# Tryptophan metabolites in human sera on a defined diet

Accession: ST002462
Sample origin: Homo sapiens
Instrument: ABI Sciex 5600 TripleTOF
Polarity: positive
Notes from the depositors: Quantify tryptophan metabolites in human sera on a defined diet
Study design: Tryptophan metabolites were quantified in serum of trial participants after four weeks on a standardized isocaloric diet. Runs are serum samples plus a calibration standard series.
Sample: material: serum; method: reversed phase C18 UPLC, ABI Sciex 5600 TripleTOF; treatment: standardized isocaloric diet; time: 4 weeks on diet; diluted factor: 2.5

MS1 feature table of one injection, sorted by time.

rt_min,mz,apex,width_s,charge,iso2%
13.61,391.330,2.2e3,69,-,-
13.61,364.324,1.1e3,16,-,-
13.65,200.222,8.6e3,7,-,-
13.65,336.289,1.6e3,28,-,-
13.65,483.863,1.3e3,9,-,-
13.65,431.437,1.2e3,28,-,-
13.69,227.189,2.3e3,11,-,-
13.69,453.336,1.5e3,9,-,-
13.69,334.348,1.2e3,9,-,-
13.69,173.150,1.2e3,11,1,-
13.69,480.883,1.0e3,14,2,-
13.72,482.382,3.2e4,7,-,-
13.72,228.220,1.9e4,11,1,1
13.72,296.292,9.7e3,23,1,-
13.72,244.217,9.2e3,11,1,-
13.72,408.356,8.2e3,11,1,-
13.72,318.277,7.9e3,9,1,-
13.72,226.204,6.1e3,11,-,-
13.72,221.198,3.0e3,11,-,-
13.72,211.191,2.6e3,11,-,-
13.72,250.205,2.4e3,11,1,-
13.72,461.346,2.2e3,9,2,-
13.72,209.175,2.2e3,11,1,-
13.72,439.330,2.0e3,11,2,-
13.72,193.178,1.8e3,11,1,-
13.72,362.344,1.7e3,14,1,-
13.72,198.206,1.7e3,11,1,-
13.72,465.386,1.5e3,7,-,-
13.72,266.202,1.5e3,11,1,-
13.72,257.255,1.3e3,7,-,-
13.72,191.163,1.2e3,11,-,-
13.72,208.191,1.1e3,11,-,-
13.72,175.165,1.1e3,11,1,-
13.72,458.868,9.4e2,9,2,-
13.72,181.176,9.3e2,11,-,-
13.76,321.296,5.4e3,25,-,-
13.76,417.313,1.3e3,14,-,-
13.80,478.350,1.3e4,9,1,-
13.80,56.053,1.8e3,71,-,-
13.80,279.678,9.8e2,9,2,-
13.84,437.425,2.4e3,7,-,-
13.84,459.409,1.7e3,9,-,-
13.84,489.400,1.4e3,9,-,-
13.84,397.355,1.4e3,9,-,-
13.84,415.370,1.3e3,11,-,-
13.88,395.298,1.5e3,7,2,-
13.88,324.252,1.3e3,16,-,-
13.95,497.401,4.6e4,9,1,-
13.95,267.677,2.1e3,9,-,-
13.99,369.394,3.0e4,94,1,5
13.99,490.372,3.3e3,11,2,-
13.99,221.141,3.2e3,11,-,-
13.99,479.382,1.5e3,14,2,-
13.99,322.273,1.5e3,9,-,-
13.99,277.211,1.2e3,9,-,-
14.03,431.366,7.3e3,7,-,-
14.03,468.355,3.0e3,14,2,-
14.03,235.194,1.5e3,9,-,-
14.03,487.893,1.3e3,11,2,-
14.03,465.877,1.3e3,14,2,-
14.03,279.263,1.3e3,18,1,-
14.03,249.212,1.1e3,11,-,-
14.03,447.332,9.6e2,21,-,-
14.07,446.337,3.0e3,9,-,-
14.07,457.361,1.3e3,11,2,-
14.11,454.347,4.5e3,7,1,-
14.15,496.397,3.3e5,9,-,-
14.15,497.401,2.6e5,9,1,4
14.15,478.386,4.4e3,9,-,-
14.18,267.677,1.8e3,14,-,-
14.22,365.178,1.2e3,12,1,-
14.22,424.323,1.1e3,16,2,-
14.26,320.292,1.2e4,12,-,-
14.26,465.301,8.0e3,7,-,-
14.26,443.316,3.6e3,7,-,-
14.26,296.291,3.0e3,9,-,-
14.26,445.366,1.2e3,9,-,-
14.26,401.334,1.0e3,7,-,-
14.26,391.403,1.0e3,16,1,-
14.26,350.271,9.7e2,23,-,-
14.30,334.288,1.6e3,12,1,-
14.30,473.426,1.6e3,9,-,-
14.30,451.442,1.4e3,14,-,-
14.30,356.273,1.2e3,9,-,-
14.34,335.164,7.9e3,7,1,-
14.34,313.180,1.7e3,11,-,-
14.34,149.037,1.6e3,9,-,-
14.34,205.107,1.4e3,9,1,-
14.38,284.326,6.0e4,16,1,3
14.38,480.367,9.3e3,14,1,-
14.38,486.387,9.5e2,14,2,-
14.38,497.882,9.5e2,14,2,-
14.41,480.398,2.4e4,11,1,-
14.41,438.349,2.8e3,7,-,-
14.41,280.687,1.4e3,9,2,-
14.45,482.418,3.3e4,7,1,-
14.45,298.307,1.5e4,11,1,3
14.45,339.339,2.0e3,14,1,-
14.45,281.279,1.4e3,12,-,-
14.49,301.175,3.6e3,9,-,-
14.49,475.363,1.2e3,18,2,-
14.49,149.038,1.0e3,12,-,-
14.53,320.292,2.1e4,12,1,4
14.53,280.294,1.3e4,14,1,-
14.53,308.330,4.0e3,16,1,-
14.53,445.348,3.3e3,9,-,-
14.53,348.327,3.0e3,9,1,-
14.53,263.266,2.2e3,14,1,-
14.57,449.343,2.7e3,18,1,-
14.57,489.340,2.7e3,12,1,-
14.57,453.348,9.4e2,14,2,-
14.61,413.315,4.4e3,25,1,-
14.61,493.418,1.3e3,9,-,-
14.61,395.267,1.3e3,9,1,35
14.61,471.435,1.2e3,16,-,-
14.64,254.239,3.5e3,9,-,-
14.64,228.220,2.8e3,9,-,-
14.64,257.275,2.5e3,14,1,-
14.64,465.337,2.3e3,11,1,-
14.64,226.204,2.2e3,21,-,-
14.64,237.210,1.3e3,11,-,-
14.68,207.181,6.2e3,7,-,-
14.68,236.187,5.8e3,7,-,-
14.68,350.270,3.4e3,11,-,-
14.68,431.331,1.2e3,18,-,-
14.72,214.203,1.2e4,7,-,-
14.72,212.187,8.2e3,7,-,-
14.72,195.158,3.4e3,7,-,-
14.72,197.174,3.1e3,7,-,-
14.72,464.368,1.4e3,11,-,-
14.72,149.146,1.3e3,7,-,-
14.76,200.185,4.7e3,9,-,-
14.76,222.170,3.4e3,9,-,-
14.76,256.255,3.2e3,23,-,-
14.76,193.163,3.1e3,12,-,-
14.76,407.328,2.3e3,9,1,-
14.76,183.156,1.8e3,11,-,-
14.76,249.233,1.5e3,11,-,-
14.76,272.252,1.4e3,7,-,-
14.76,389.314,9.4e2,23,1,-
14.80,479.319,9.9e3,16,1,6
14.80,457.334,5.3e3,11,1,6
14.80,242.237,1.9e3,7,-,-
14.80,474.360,1.5e3,18,-,-
14.80,425.338,1.3e3,30,-,-
14.80,240.221,1.0e3,14,-,-
14.80,258.234,9.6e2,11,-,-
14.84,228.256,9.9e3,7,-,-
14.84,221.198,2.2e3,11,-,-
14.84,250.205,1.5e3,11,-,-
14.84,266.203,1.2e3,11,-,-
14.84,208.152,1.1e3,11,-,-
14.84,346.311,1.0e3,21,-,-
14.87,214.202,3.0e4,7,1,-
14.87,230.200,1.4e4,7,1,-
14.87,212.187,8.7e3,7,-,-
14.87,197.174,8.1e3,7,-,-
14.87,179.161,4.5e3,9,-,-
14.87,195.158,3.8e3,7,-,-
14.87,184.188,2.9e3,14,-,-
14.87,177.145,2.6e3,18,-,-
14.87,149.147,2.5e3,7,-,-
14.87,186.168,2.3e3,7,-,-
14.87,161.148,2.0e3,7,-,-
14.87,167.160,1.7e3,7,-,-
14.87,159.132,1.1e3,18,-,-
14.91,207.181,1.2e4,7,-,-
14.91,236.188,9.2e3,7,1,-
14.91,252.185,7.3e3,7,1,-
14.91,213.171,4.4e3,7,-,-
14.91,206.173,2.9e3,7,-,-
14.91,473.202,1.5e3,9,-,-
14.91,284.291,1.0e3,9,1,-
14.95,451.218,3.2e3,9,1,-
14.99,352.286,6.2e4,9,1,4
14.99,194.135,1.2e4,9,-,-
14.99,172.150,1.2e4,7,-,-
14.99,170.134,1.1e4,7,-,-
14.99,306.275,1.0e4,14,1,5
14.99,165.129,9.2e3,14,-,-
14.99,155.121,7.8e3,7,-,-
14.99,350.271,7.7e3,14,1,-
14.99,312.289,7.4e3,9,1,-
14.99,153.106,6.8e3,7,-,-
14.99,200.185,6.7e3,7,1,-
14.99,210.132,4.8e3,14,-,-
14.99,135.093,4.3e3,9,-,-
14.99,109.110,3.9e3,7,-,-
14.99,193.128,3.7e3,14,-,-
14.99,216.182,3.4e3,9,-,-
14.99,193.163,2.4e3,7,-,-
14.99,222.170,2.4e3,9,1,-
14.99,183.156,2.3e3,7,-,-
14.99,375.365,2.3e3,14,1,-
14.99,125.107,1.8e3,9,-,-
14.99,368.262,1.7e3,11,1,-
14.99,164.121,1.5e3,7,-,-
14.99,294.276,1.4e3,11,1,-
14.99,107.094,1.3e3,7,-,-
14.99,330.302,1.3e3,9,-,-
14.99,142.136,1.2e3,7,-,-
15.07,186.168,4.9e3,7,-,-
15.07,401.337,2.5e3,9,1,-
15.07,169.139,2.3e3,7,-,-
15.07,122.107,1.1e3,46,-,-
15.07,482.374,1.0e3,16,2,-
15.10,208.152,2.1e3,7,-,-
15.14,493.336,8.1e3,7,1,-
15.14,471.352,3.3e3,7,-,-
15.22,172.150,4.9e4,7,-,-
15.22,155.121,3.8e4,7,-,-
15.22,352.286,3.1e4,7,1,3
15.22,188.147,2.9e4,7,-,-
15.22,109.110,2.1e4,7,-,-
15.22,194.135,1.5e4,7,-,-
15.22,142.136,1.0e4,7,-,-
15.22,171.119,9.4e3,7,-,-
15.22,165.128,8.6e3,7,1,-
15.22,306.275,7.7e3,7,1,-
15.22,125.107,6.1e3,9,-,-
15.22,210.132,3.8e3,7,-,-
15.22,152.121,1.8e3,9,-,-
15.26,254.276,6.2e3,9,1,-
15.26,193.127,3.9e3,7,-,-
15.26,401.337,2.5e3,9,-,-
15.26,441.335,1.6e3,14,1,-
15.30,310.345,1.2e5,16,1,6
15.30,293.317,3.5e3,14,1,-
15.30,309.367,1.6e3,14,-,-
15.30,333.320,1.5e3,11,-,-
15.33,413.315,3.6e3,9,1,8
15.33,332.331,2.3e3,9,-,-
15.33,346.311,1.0e3,9,-,-
15.37,349.314,1.8e3,11,-,-
15.37,416.365,1.1e3,9,-,-
15.37,315.210,9.4e2,9,1,-
15.41,482.380,7.9e3,7,1,-
15.41,309.239,1.5e3,11,-,-
15.49,312.360,2.2e3,12,-,-
15.53,277.247,1.1e3,9,1,-
15.56,421.306,1.8e3,9,1,-
15.56,60.048,1.4e3,90,-,-
15.56,399.320,1.1e3,9,1,-
15.60,413.315,4.6e3,30,1,-
15.60,429.370,1.3e3,9,-,-
15.60,427.356,1.0e3,16,1,-
15.60,473.401,9.8e2,9,-,-
15.64,283.295,3.3e4,11,1,2
15.64,265.282,2.5e4,11,1,2
15.64,247.269,5.0e3,16,1,-
15.64,213.207,1.3e3,14,-,-
15.64,199.190,1.3e3,14,-,-
15.64,185.172,9.7e2,16,1,-
15.68,451.218,6.7e3,11,1,6
15.68,473.202,2.8e3,11,1,-
15.68,227.225,1.0e3,16,-,-
15.68,171.155,9.4e2,14,-,-
15.72,242.274,5.8e3,9,-,-
15.72,348.328,3.4e3,11,1,-
15.72,326.343,3.0e3,9,1,-
15.72,308.330,1.4e3,16,-,-
15.76,469.444,4.1e3,11,1,7
15.76,376.362,2.8e3,7,1,-
15.76,491.429,2.8e3,11,1,-
15.79,280.294,2.0e4,9,1,-
15.79,485.369,5.4e3,11,1,-
15.79,336.364,5.1e3,7,1,-
15.79,449.201,3.1e3,12,1,-
15.87,427.356,1.1e3,12,-,-
15.91,466.383,3.5e3,7,-,-
15.91,397.380,1.0e3,124,-,-
15.95,409.426,9.4e2,7,-,-
16.02,280.294,3.7e4,11,1,3
16.02,263.266,4.2e3,16,1,-
16.02,245.253,1.2e3,16,-,-
16.06,338.343,1.3e3,18,-,-
16.06,302.279,9.2e2,14,-,-
16.10,310.345,1.7e4,16,1,3
16.22,268.293,9.5e2,9,-,-
16.25,380.321,4.9e3,7,1,-
16.25,228.220,3.3e3,9,-,-
16.25,226.204,2.7e3,9,-,-
16.25,250.205,1.0e3,9,-,-
16.25,352.362,1.0e3,12,1,-
16.25,209.175,9.3e2,9,-,-
16.29,343.326,1.3e3,34,1,-
16.33,54.012,7.9e3,92,-,-
16.33,122.107,1.2e3,85,-,-
16.37,303.266,4.0e3,9,-,-
16.37,336.819,1.9e3,30,1,-
16.37,283.295,1.2e3,18,1,-
16.37,265.282,9.1e2,18,1,-
16.41,355.325,1.6e3,9,-,-
16.48,380.321,1.3e4,9,1,3
16.48,200.185,8.0e3,7,1,-
16.48,198.169,4.8e3,7,-,-
16.48,336.318,3.9e3,23,1,-
16.48,183.156,2.9e3,7,-,-
16.48,163.127,2.2e3,7,-,-
16.48,222.170,2.1e3,9,-,-
16.48,181.140,2.0e3,9,-,-
16.48,135.129,1.5e3,9,-,-
16.48,334.310,1.4e3,14,1,-
16.52,403.353,1.2e3,11,-,-
16.60,228.220,2.6e3,9,1,-
16.60,244.217,1.4e3,7,-,-
16.60,226.204,1.0e3,9,-,-
16.60,221.198,9.8e2,9,-,-
16.64,279.263,1.0e4,11,1,-
16.64,329.810,8.9e3,18,1,-
16.68,338.380,4.6e4,21,1,5
16.68,437.339,3.0e3,9,1,-
16.68,184.092,1.6e3,23,-,-
16.71,329.309,1.2e4,18,1,-
16.71,336.364,7.8e3,14,1,-
16.71,328.300,1.8e3,14,2,-
16.71,443.386,9.3e2,21,1,-
16.75,56.053,1.4e3,90,-,-
16.83,256.291,1.7e5,9,1,3
16.87,200.185,3.8e3,9,1,-
16.87,255.485,1.9e3,9,-,-
16.87,222.170,1.8e3,9,-,-
16.87,216.182,1.5e3,9,-,-
16.87,334.310,1.3e3,9,-,-
16.87,183.156,1.2e3,9,-,-
16.87,198.169,1.2e3,9,-,-
16.87,238.167,1.0e3,9,-,-
16.91,380.321,6.1e3,9,1,-
16.91,193.163,2.3e3,9,1,-
17.02,356.335,4.3e3,41,2,-
17.02,384.370,1.3e3,57,2,-
17.06,399.372,2.1e3,9,1,7
17.06,149.037,2.0e3,23,1,-
17.06,279.190,1.4e3,28,1,-
17.06,60.048,1.4e3,34,-,-
17.10,413.314,2.1e4,25,1,-
17.10,391.330,1.1e4,23,1,-
17.10,261.177,1.2e3,28,1,12
17.10,352.258,1.2e3,14,-,-
17.10,354.254,1.1e3,9,-,-
17.21,122.107,1.1e3,34,1,-
17.25,415.322,1.1e3,32,1,-
17.29,56.053,1.5e3,28,-,-
17.33,54.012,7.6e3,37,-,-
17.44,283.313,8.6e4,11,1,1
17.44,265.282,8.0e3,14,1,-
17.44,329.285,6.2e3,9,1,-
17.48,282.310,1.4e5,14,-,-
17.48,247.269,2.5e3,12,1,-
17.48,304.295,2.5e3,14,-,-
17.48,281.421,2.3e3,12,-,-
17.48,283.016,1.3e3,12,-,-
17.56,269.256,4.2e3,7,-,-
17.56,255.259,1.8e3,11,-,-
17.56,237.247,1.4e3,11,1,-
17.56,489.414,1.0e3,11,1,-
17.56,467.427,9.7e2,11,-,-
17.60,54.012,7.7e3,18,-,-
17.71,313.309,1.0e3,9,1,-
17.79,282.310,1.1e5,18,1,3
17.79,304.295,1.3e3,18,-,-
17.90,265.282,3.0e3,18,1,-
17.90,281.421,9.3e2,18,-,-
17.90,247.268,9.2e2,18,1,-
17.98,305.282,1.8e4,9,1,5
17.98,287.269,2.4e3,9,1,-
18.02,60.048,1.4e3,87,-,-
18.02,56.053,1.3e3,48,-,-
18.21,344.329,2.8e3,34,1,-
18.21,184.092,1.9e3,44,-,-
18.21,371.309,1.1e3,18,2,-
18.21,353.340,1.1e3,53,1,-
18.21,122.107,1.1e3,71,-,-
18.32,343.828,2.8e4,9,-,-
18.32,343.326,2.0e4,39,-,-
18.40,270.309,2.7e3,9,1,-
18.44,281.279,1.3e4,9,1,-
18.44,263.266,1.3e4,9,1,-
18.44,413.315,3.2e3,55,-,-
18.44,245.253,2.7e3,9,1,-
18.44,357.342,2.2e3,12,1,6
18.44,339.329,1.2e3,9,-,-
18.59,331.301,4.3e3,9,-,-
18.59,282.311,2.0e3,9,1,-
18.59,332.305,1.7e3,11,-,-
19.05,342.318,1.1e4,18,-,-
19.05,408.356,7.4e3,11,1,5
19.05,412.827,1.1e3,34,-,-
19.05,250.204,1.1e3,14,1,-
19.09,228.220,6.1e3,11,1,-
19.09,226.204,5.0e3,11,1,-
19.09,370.301,2.1e3,21,2,-
19.09,209.175,1.7e3,11,1,-
19.09,211.191,1.1e3,11,1,-
19.09,208.191,1.1e3,11,-,-
19.09,191.162,1.1e3,11,1,-
19.09,244.217,1.1e3,14,-,-
19.09,173.149,1.0e3,11,1,-
19.17,342.819,5.6e3,21,1,-
19.17,369.394,2.7e3,37,1,6
